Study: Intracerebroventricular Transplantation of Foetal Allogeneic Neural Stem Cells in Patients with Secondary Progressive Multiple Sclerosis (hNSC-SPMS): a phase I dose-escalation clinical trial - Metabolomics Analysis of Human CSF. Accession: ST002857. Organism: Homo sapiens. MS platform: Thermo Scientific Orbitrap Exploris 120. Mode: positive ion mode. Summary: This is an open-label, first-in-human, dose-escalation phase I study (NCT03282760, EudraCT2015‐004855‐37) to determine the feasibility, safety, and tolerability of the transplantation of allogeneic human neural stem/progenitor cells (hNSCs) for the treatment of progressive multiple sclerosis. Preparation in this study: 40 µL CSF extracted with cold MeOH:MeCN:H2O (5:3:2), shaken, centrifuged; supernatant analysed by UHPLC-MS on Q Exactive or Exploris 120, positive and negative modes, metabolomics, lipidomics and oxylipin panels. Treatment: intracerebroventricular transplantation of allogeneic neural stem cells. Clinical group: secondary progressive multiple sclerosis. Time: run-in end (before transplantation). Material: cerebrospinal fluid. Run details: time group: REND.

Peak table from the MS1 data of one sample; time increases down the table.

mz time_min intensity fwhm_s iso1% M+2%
283.026 0.60 1.6e5 2 - -
90.045 0.60 1.5e5 2 - -
99.034 0.60 1.4e5 2 - -
98.053 0.60 1.3e5 2 - -
192.062 0.60 1.3e5 2 - -
242.995 0.60 1.2e5 2 - -
95.543 0.60 1.2e5 2 - -
382.929 0.60 1.1e5 2 - -
232.173 0.60 1.1e5 2 - -
234.961 0.60 9.2e4 2 - -
116.525 0.60 6.0e4 2 - -
68.982 0.60 5.0e4 2 - -
99.531 0.60 6.1e5 1 - -
284.021 0.60 5.3e5 2 21 28
118.086 0.60 4.7e5 2 - -
200.973 0.60 4.5e5 2 25 33
255.939 0.60 4.4e5 2 - -
309.975 0.60 4.3e5 2 - -
156.014 0.60 4.0e5 2 - -
95.546 0.60 3.7e5 2 - -
280.063 0.60 3.4e5 2 55 -
282.031 0.60 3.3e5 2 - -
85.045 0.60 3.1e5 2 - -
233.618 0.60 3.1e5 2 40 -
93.039 0.60 2.8e5 2 - -
97.053 0.60 2.8e5 2 - -
424.956 0.60 2.6e5 2 - -
182.962 0.60 2.6e5 2 - -
140.028 0.60 2.4e5 2 - -
245.995 0.60 2.4e5 2 - -
216.951 0.60 2.3e5 1 - -
109.561 0.60 2.3e5 3 - -
425.952 0.60 2.2e5 2 41 -
84.960 0.60 2.0e5 2 - -
98.035 0.60 2.0e5 3 - -
337.969 0.60 2.0e5 2 - -
142.035 0.60 2.0e5 2 - -
80.532 0.60 2.0e5 1 - -
88.023 0.60 1.9e5 2 - -
91.014 0.60 1.8e5 2 - -
243.054 0.60 1.8e5 2 - -
288.956 0.60 1.7e5 2 - -
413.871 0.60 1.7e5 1 - -
311.972 0.60 1.7e5 2 - -
195.061 0.60 1.6e5 2 - -
134.045 0.60 1.6e5 2 - -
250.960 0.60 1.5e5 2 - -
103.051 0.60 1.5e5 2 - -
136.008 0.60 1.5e5 1 - -
281.062 0.60 1.4e5 2 - -
172.039 0.60 1.4e5 1 - -
269.011 0.60 1.4e5 2 - -
143.959 0.60 1.4e5 1 - -
471.207 0.60 1.3e5 3 - -
161.029 0.60 1.3e5 2 - -
280.993 0.60 1.3e5 2 - -
122.537 0.60 1.3e5 2 - -
104.053 0.60 1.3e5 1 - -
90.047 0.60 1.2e5 2 - -
395.960 0.60 1.2e5 2 - -
284.080 0.60 1.1e5 2 - -
273.950 0.60 1.1e5 2 - -
188.052 0.60 1.0e5 1 - -
339.967 0.60 1.0e5 2 - -
188.986 0.60 9.3e4 1 - -
384.926 0.60 9.2e4 2 - -
76.039 0.60 9.0e4 3 - -
208.046 0.60 8.6e4 2 - -
79.520 0.60 8.5e4 2 - -
177.051 0.60 6.9e4 2 - -
299.964 0.60 4.9e4 2 - -
168.051 0.61 6.5e5 2 12 21
82.040 0.61 6.1e5 1 - -
423.955 0.61 4.5e5 2 - -
147.025 0.61 3.6e5 2 - -
156.051 0.61 2.6e5 2 - -
84.034 0.61 2.4e5 2 - -
242.623 0.61 2.1e5 2 - -
286.026 0.61 2.0e5 2 - -
317.072 0.61 1.8e5 2 - -
366.099 0.61 1.8e5 1 - -
165.051 0.61 1.8e5 2 - -
107.040 0.61 1.7e5 2 - -
78.037 0.61 1.4e5 2 - -
340.917 0.61 1.4e5 2 - -
260.010 0.61 1.4e5 2 - -
114.558 0.61 1.4e5 2 - -
149.045 0.61 1.3e5 2 - -
144.957 0.61 1.2e5 2 - -
354.082 0.61 1.2e5 2 - -
356.981 0.61 1.0e5 1 - -
318.071 0.61 9.6e4 2 - -
113.040 0.61 9.1e4 2 - -
249.926 0.61 8.7e4 2 - -
115.039 0.61 8.6e4 2 - -
184.960 0.61 8.2e4 2 - -
75.029 0.61 7.8e4 2 - -
186.483 0.61 7.2e4 2 - -
104.035 0.61 6.7e4 2 - -
103.053 0.61 6.7e5 2 - -
103.543 0.61 3.3e5 2 - -
119.014 0.61 3.2e5 2 - -
118.035 0.61 3.1e5 2 - -
80.034 0.61 3.1e5 2 - -
140.526 0.61 2.5e5 2 - -
128.520 0.61 2.4e5 2 - -
148.977 0.61 2.3e5 2 - -
91.545 0.61 1.9e5 2 - -
402.936 0.61 1.8e5 2 - -
108.073 0.61 1.6e5 2 - -
317.573 0.61 1.4e5 2 - -
140.056 0.61 1.3e5 1 - -
149.597 0.61 1.2e5 2 - -
119.514 0.61 1.1e5 2 - -
296.965 0.61 9.2e4 2 - -
285.242 0.61 8.1e4 2 - -
99.044 0.61 5.1e4 2 - -
145.050 0.62 6.5e5 3 - -
286.958 0.62 4.1e5 2 - -
119.086 0.62 4.0e5 2 - -
84.045 0.62 2.7e5 3 - -
325.089 0.62 2.6e5 1 - -
97.055 0.62 2.3e5 2 - -
87.081 0.62 2.1e5 2 - -
400.939 0.62 2.0e5 2 - -
172.045 0.62 1.8e5 2 - -
355.980 0.62 1.7e5 2 - -
239.016 0.62 1.6e5 1 - -
101.096 0.62 1.6e5 2 - -
206.649 0.62 1.6e5 3 - -
92.541 0.62 1.5e5 3 - -
114.972 0.62 1.5e5 2 - -
87.534 0.62 1.4e5 2 - -
310.975 0.62 1.3e5 2 - -
116.071 0.62 1.3e5 1 - -
144.066 0.62 1.2e5 2 - -
86.993 0.62 1.2e5 2 - -
239.237 0.62 1.0e5 2 - -
595.137 0.62 8.9e4 2 - -
105.003 0.62 6.8e4 2 - -
130.086 0.62 3.8e5 1 - -
121.065 0.62 2.9e5 3 - -
133.097 0.62 2.5e5 1 - -
287.959 0.62 1.6e5 2 - -
304.969 0.62 1.5e5 2 - -
268.948 0.62 1.4e5 2 - -
327.985 0.62 1.0e5 2 - -
404.923 0.62 5.5e5 1 35 39
354.946 0.62 1.9e5 1 - -
336.935 0.62 1.4e5 1 - -
203.223 0.62 9.6e4 2 - -
291.976 0.63 5.4e5 1 24 37
472.910 0.63 4.3e5 1 46 -
250.950 0.63 4.0e5 1 27 24
540.898 0.63 3.5e5 1 41 34
177.996 0.63 3.4e5 2 - -
358.930 0.63 2.2e5 1 - -
608.886 0.63 2.1e5 1 - -
609.887 0.63 1.5e5 1 - -
610.883 0.63 1.3e5 1 - -
681.370 0.63 3.1e5 1 37 -
783.352 0.63 3.1e5 2 107 -
426.917 0.63 2.4e5 1 - -
646.875 0.63 2.4e5 1 - -
660.873 0.63 2.2e5 1 - -
874.336 0.63 2.0e5 2 95 -
863.839 0.63 2.0e5 1 70 -
908.329 0.63 1.9e5 1 - -
494.905 0.63 1.8e5 1 - -
334.915 0.63 1.2e5 2 - -
538.877 0.63 1.1e5 1 - -
746.858 0.63 1.1e5 1 - -
562.892 0.63 1.1e5 1 - -
266.928 0.63 8.9e4 1 - -
829.844 0.63 7.8e4 1 - -
122.058 0.63 7.1e4 1 - -
782.850 0.64 6.7e5 2 50 -
714.863 0.64 6.3e5 2 50 -
850.838 0.64 5.2e5 1 61 -
205.958 0.64 4.9e5 2 20 -
918.826 0.64 4.3e5 1 62 -
749.357 0.64 3.4e5 1 45 -
817.345 0.64 3.2e5 1 - -
806.348 0.64 2.2e5 1 70 -
441.189 0.64 2.1e5 4 - -
756.844 0.64 1.6e5 1 - -
463.026 0.64 1.4e5 2 - -
942.323 0.64 1.4e5 1 - -
402.903 0.64 9.9e4 1 - -
742.839 0.64 9.5e4 1 - -
337.075 0.64 8.5e4 2 - -
304.895 0.64 8.4e4 1 - -
859.327 0.64 7.3e4 1 - -
897.831 0.64 6.2e4 1 - -
692.368 0.64 6.4e5 1 78 -
896.330 0.64 5.9e5 1 - -
288.922 0.64 5.6e5 2 - -
220.935 0.64 4.4e5 2 - -
156.077 0.64 3.9e5 3 - -
293.209 0.64 3.7e5 4 - -
